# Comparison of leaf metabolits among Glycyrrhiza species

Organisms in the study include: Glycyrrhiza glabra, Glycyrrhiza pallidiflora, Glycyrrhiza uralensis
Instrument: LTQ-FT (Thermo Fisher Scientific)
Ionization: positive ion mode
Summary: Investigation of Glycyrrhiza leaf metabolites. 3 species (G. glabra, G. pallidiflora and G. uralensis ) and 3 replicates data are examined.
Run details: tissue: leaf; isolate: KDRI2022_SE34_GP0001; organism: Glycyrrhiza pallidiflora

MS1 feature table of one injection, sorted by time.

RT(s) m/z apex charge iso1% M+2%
2628 458.254 7.8e4 1 29 -
2628 365.175 5.4e4 1 26 -
2628 879.491 3.1e4 1 54 26
2628 441.214 3.1e4 - - -
2628 1049.502 2.9e4 1 66 -
2628 821.506 2.7e4 1 54 -
2628 463.206 2.4e4 - - -
2628 790.460 2.2e4 - - -
2628 423.217 2.1e4 - - -
2628 463.195 2.0e4 - - -
2630 874.503 5.6e4 1 50 15
2630 874.536 5.5e4 1 51 24
2630 380.032 4.9e4 - - -
2630 559.288 4.0e4 1 24 -
2630 879.458 4.0e4 1 49 12
2630 839.517 3.4e4 1 57 21
2630 705.421 3.0e4 1 31 -
2630 803.495 2.8e4 1 34 -
2630 379.039 2.4e4 - - -
2630 775.425 2.4e4 1 38 -
2630 519.296 2.1e4 - - -
2630 770.469 1.9e4 - - -
2632 235.181 1.1e5 - - -
2632 932.523 4.5e4 1 39 -
2632 309.999 4.3e4 - - -
2632 937.479 3.5e4 1 46 -
2634 689.351 4.6e4 1 60 -
2634 411.215 3.7e4 - - -
2634 684.396 3.6e4 - - -
2634 649.359 3.5e4 1 32 -
2634 877.494 2.1e4 1 48 -
2636 599.410 3.5e4 1 38 -
2637 411.217 1.0e5 - - -
2637 393.206 3.3e4 - - -
2639 433.199 9.1e4 - - -
2639 1019.492 2.5e4 1 64 -
2639 411.205 2.4e4 1 30 -
2639 435.274 1.9e4 1 37 -
2641 377.042 3.2e4 - - -
2641 741.255 2.4e4 1 56 -
2644 235.181 8.5e4 - - -
2644 890.549 5.7e4 1 53 15
2644 379.039 2.0e4 - - -
2645 895.504 4.6e4 1 50 13
2651 739.203 6.7e4 1 42 14
2655 856.543 3.9e4 1 39 -
2658 861.499 4.5e4 1 43 -
2658 463.209 3.1e4 - - -
2658 391.191 2.8e4 1 28 -
2658 725.260 2.7e4 1 37 -
2660 431.183 8.7e4 1 30 -
2660 423.217 4.5e4 1 16 -
2660 458.254 4.3e4 1 23 -
2660 379.039 2.1e4 - - -
2660 435.274 1.9e4 - - -
2661 839.378 8.6e4 1 62 21
2662 409.190 3.3e4 1 31 -
2665 380.032 4.1e4 - - -
2670 235.181 8.9e4 - - -
2671 309.998 5.2e4 - - -
2671 540.947 2.4e4 - - -
2671 774.464 2.1e4 1 30 -
2676 441.191 2.0e4 - - -
2676 1007.557 2.0e4 1 59 -
2677 1018.596 6.7e4 1 51 14
2679 235.181 8.5e4 - - -
2679 1023.551 4.4e4 1 54 -
2679 770.470 4.0e4 1 35 -
2679 1034.591 3.1e4 1 53 20
2679 655.391 2.2e4 1 36 -
2680 677.373 8.2e4 1 27 -
2680 672.417 5.0e4 1 39 10
2682 1039.546 2.7e4 1 59 23
2683 299.049 3.9e4 1 15 -
2683 299.053 2.9e4 - - -
2683 877.494 2.7e4 1 51 -
2687 321.141 4.3e4 - - -
2687 791.420 3.8e4 1 40 -
2690 309.998 4.8e4 1 20 41
2690 379.152 3.0e4 - - -
2690 965.422 2.9e4 1 68 -
2690 786.465 2.9e4 1 33 -
2690 965.383 2.2e4 1 63 -
2691 321.142 8.6e4 1 19 -
2691 339.156 7.6e4 1 33 11
2691 775.425 7.5e4 1 38 -
2691 713.299 6.8e4 1 46 -
2691 713.320 6.0e4 1 32 -
2691 357.161 4.9e4 1 25 -
2691 735.315 4.3e4 1 40 -
2691 770.470 4.2e4 1 45 -
2691 357.166 3.6e4 - - -
2691 356.666 2.7e4 - - -
2691 356.657 2.2e4 - - -
2693 308.001 7.0e4 - - -
2693 893.467 4.4e4 1 71 -
2693 409.201 2.2e4 1 27 -
2693 425.196 2.1e4 - - -
2695 871.486 7.7e4 1 58 15
2695 909.483 2.8e4 1 42 -
